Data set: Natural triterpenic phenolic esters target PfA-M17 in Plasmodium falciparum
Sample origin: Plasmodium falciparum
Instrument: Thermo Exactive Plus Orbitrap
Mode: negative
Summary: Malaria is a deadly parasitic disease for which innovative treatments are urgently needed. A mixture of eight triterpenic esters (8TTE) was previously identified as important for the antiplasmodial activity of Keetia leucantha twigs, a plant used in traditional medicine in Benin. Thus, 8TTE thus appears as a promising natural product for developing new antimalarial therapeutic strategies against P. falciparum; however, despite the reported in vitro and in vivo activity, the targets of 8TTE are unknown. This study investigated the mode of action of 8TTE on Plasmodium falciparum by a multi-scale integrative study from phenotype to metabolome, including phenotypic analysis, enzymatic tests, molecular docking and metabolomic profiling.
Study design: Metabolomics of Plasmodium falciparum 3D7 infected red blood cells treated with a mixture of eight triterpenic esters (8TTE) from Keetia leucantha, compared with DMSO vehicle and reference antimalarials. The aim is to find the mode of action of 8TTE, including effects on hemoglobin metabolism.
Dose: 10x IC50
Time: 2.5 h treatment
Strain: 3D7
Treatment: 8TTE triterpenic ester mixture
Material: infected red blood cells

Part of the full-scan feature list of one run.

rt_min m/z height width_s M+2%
18.60 302.196 9.7e6 12 -
18.63 330.191 4.5e6 6 -
18.63 329.243 4.4e6 6 -
18.64 372.274 2.9e7 4 2
18.65 342.300 1.2e7 4 2
18.66 272.185 2.2e7 5 1
18.66 254.175 4.7e6 13 -
18.67 473.321 7.0e6 5 4
18.68 306.191 8.5e7 6 1
18.68 284.222 1.9e7 6 -
18.68 334.222 4.5e6 4 4
18.70 487.337 1.6e7 4 4
18.72 296.185 9.5e7 2 -
18.74 388.269 2.2e7 5 2
18.74 278.175 8.7e6 5 -
18.74 338.196 8.0e6 6 -
18.74 543.363 7.6e6 5 5
18.75 297.188 2.2e7 5 -
18.75 420.274 7.2e6 4 3
18.75 593.378 6.3e6 4 7
18.77 370.258 7.8e6 6 -
18.81 343.258 7.4e6 6 -
18.84 298.274 9.1e6 6 -
18.86 326.196 5.1e6 7 -
18.87 360.238 5.1e6 6 -
18.88 300.216 9.6e6 12 -
18.90 316.211 2.0e7 6 1
18.90 376.232 6.7e6 4 -
18.90 300.180 5.4e6 10 -
18.90 342.300 4.5e6 6 -
18.91 255.207 4.9e6 13 -
18.92 399.321 1.2e7 8 3
18.92 315.227 1.2e7 19 -
18.92 339.300 4.6e6 8 -
18.93 328.211 1.6e7 5 -
18.93 268.190 9.3e6 6 -
18.93 511.373 7.5e6 4 5
18.94 302.196 8.1e6 6 10
18.94 485.357 5.7e6 4 -
18.95 553.383 1.0e7 4 5
18.95 579.399 4.5e6 4 -
18.96 310.201 9.1e7 5 1
18.96 621.409 5.5e6 4 6
18.99 385.269 6.4e6 6 -
19.01 341.243 4.4e6 6 -
19.04 326.196 1.2e7 5 -
19.05 312.289 2.6e7 5 2
19.06 281.175 5.3e6 6 -
19.08 254.175 1.1e7 6 -
19.10 354.227 3.5e7 5 2
19.11 280.190 2.3e7 8 1
19.11 266.211 8.3e6 5 -
19.12 326.232 2.7e7 5 1
19.13 266.175 5.8e6 6 -
19.14 316.211 3.4e7 5 1
19.14 284.185 1.6e7 6 -
19.14 340.211 1.5e7 7 -
19.14 376.232 7.2e6 5 -
19.16 256.191 1.1e7 10 -
19.17 416.020 1.2e7 4 5
19.17 359.253 1.2e7 10 -
19.17 284.222 7.6e6 11 -
19.17 613.404 5.2e6 4 -
19.18 296.185 1.2e8 5 1
19.18 286.201 7.7e6 8 -
19.18 295.201 6.4e6 11 -
19.18 593.378 5.6e6 4 -
19.18 596.425 4.5e6 5 -
19.21 369.238 3.9e7 5 2
19.21 309.217 5.1e6 6 -
19.22 343.258 1.2e8 5 2
19.22 342.299 8.8e6 8 -
19.22 346.221 5.1e6 6 -
19.22 330.227 4.7e6 7 -
19.23 312.289 5.5e7 7 2
19.23 283.238 1.2e7 4 -
19.23 374.306 8.6e6 5 -
19.23 357.238 5.5e6 9 -
19.23 319.214 4.4e6 4 38
19.24 353.243 1.6e7 4 -
19.24 297.217 7.1e6 6 -
19.25 312.180 5.0e7 9 1
19.25 314.196 2.2e7 4 -
19.25 348.263 1.6e7 4 2
19.25 373.269 5.1e6 12 -
19.26 328.211 1.8e7 6 -
19.26 579.399 6.6e6 6 -
19.27 318.182 2.0e7 6 32
19.27 595.503 1.3e7 5 8
19.27 636.456 4.8e6 4 -
19.27 276.159 4.7e6 5 -
19.28 595.394 1.8e7 4 5
19.29 342.227 1.5e8 5 2
19.29 282.206 7.0e7 5 1
19.29 399.321 2.3e7 8 3
19.29 509.357 1.0e7 6 4
19.29 565.419 7.1e6 4 -
19.29 370.258 6.0e6 5 -
19.33 383.253 1.0e7 6 -
19.33 499.373 5.9e6 4 -
19.34 266.211 5.0e6 5 -
19.35 320.206 6.9e6 6 -
19.35 294.217 4.7e6 4 -
19.35 360.237 3.0e7 5 2
19.36 341.243 5.6e7 4 2
19.36 281.222 1.9e7 5 -
19.37 380.242 7.0e6 6 -
19.38 256.191 1.8e7 5 -
19.38 265.227 1.5e7 4 -
19.39 300.216 7.9e6 11 -
19.39 297.217 7.6e6 6 -
19.41 388.322 1.9e7 5 2
19.41 653.617 1.0e7 4 10
19.41 650.472 8.1e6 6 4
19.41 324.217 7.8e6 6 -
19.42 326.305 2.4e8 5 2
19.43 367.258 2.4e8 5 2
19.43 735.524 1.3e7 4 9
19.43 667.498 4.6e6 5 9
19.44 252.159 1.3e7 4 -
19.46 268.190 1.0e8 4 1
19.46 395.289 9.4e6 6 -
19.47 326.233 2.1e7 8 -
19.47 310.201 7.0e6 6 -
19.47 537.388 5.2e6 4 -
19.48 298.201 4.3e7 5 1
19.48 677.482 9.7e6 4 10
19.49 578.415 1.4e7 4 7
19.49 335.269 5.8e6 5 -
19.49 608.425 9.6e6 4 6
19.49 345.193 8.4e6 5 29
19.50 309.217 3.0e7 5 2
19.50 369.238 2.9e7 5 5
19.53 394.258 5.2e7 4 3
19.54 350.232 4.6e6 6 -
19.55 334.237 6.5e6 6 -
19.58 299.232 1.6e7 29 -
19.60 270.206 1.1e7 8 -
19.60 275.185 9.4e6 5 -
19.61 280.191 4.7e7 6 -
19.61 340.211 8.9e6 6 -
19.62 354.227 1.3e8 5 2
19.62 359.253 2.1e7 8 2
19.62 330.182 8.5e6 5 31
19.62 251.151 7.5e6 5 -
19.62 382.258 4.9e6 8 -
19.63 282.206 2.5e8 4 1
19.63 342.227 1.9e8 4 2
19.63 318.183 8.6e6 6 33
19.63 337.285 8.0e6 5 -
19.63 370.258 7.3e6 4 -
19.63 284.221 4.4e6 6 -
19.64 621.518 2.1e7 5 9
19.64 328.211 1.1e7 7 -
19.64 330.227 5.5e6 17 -
19.64 607.503 4.6e6 6 -
19.65 609.518 3.0e7 4 7
19.68 326.305 2.8e8 5 2
19.68 388.322 2.8e7 5 2
19.68 653.617 1.3e7 4 10
19.68 387.326 7.5e6 5 83
19.68 252.159 6.5e6 6 -
19.69 437.336 1.6e7 4 3
19.69 475.362 1.4e7 4 5
19.69 409.342 9.4e6 5 -
19.70 381.274 1.8e7 4 2
19.70 372.274 6.4e6 4 8
19.70 310.201 5.0e6 6 -
19.71 557.487 7.9e6 4 6
19.71 313.248 4.5e6 5 -
19.71 525.388 4.4e6 5 -
19.72 254.211 1.2e7 5 -
19.72 513.388 7.4e6 5 5
19.73 292.192 9.4e6 4 5
19.73 461.358 6.9e6 3 -
19.74 512.404 8.6e6 4 5
19.76 341.243 1.4e7 5 -
19.76 439.316 1.1e7 12 3
19.76 281.222 4.8e6 5 -
19.77 277.180 8.7e6 4 -
19.78 395.289 7.2e6 6 -
19.80 270.206 9.2e6 8 -
19.80 565.419 5.6e6 4 4
19.80 337.248 4.5e6 5 -
19.81 282.206 7.9e7 6 1
19.81 312.217 4.0e7 7 1
19.81 344.243 1.6e7 12 3
19.81 316.248 8.4e6 5 -
19.81 617.450 7.0e6 4 7
19.81 279.207 5.2e6 7 -
19.82 394.258 7.0e7 5 3
19.84 397.305 5.7e6 6 -
19.85 355.259 6.3e6 8 -
19.85 369.274 4.8e6 16 -
19.86 360.238 6.5e7 4 2
19.86 332.243 1.0e7 4 -
19.86 272.222 6.9e6 5 -
19.87 396.273 8.7e6 7 3
19.88 411.284 1.2e7 7 3
19.88 351.264 6.6e6 6 -
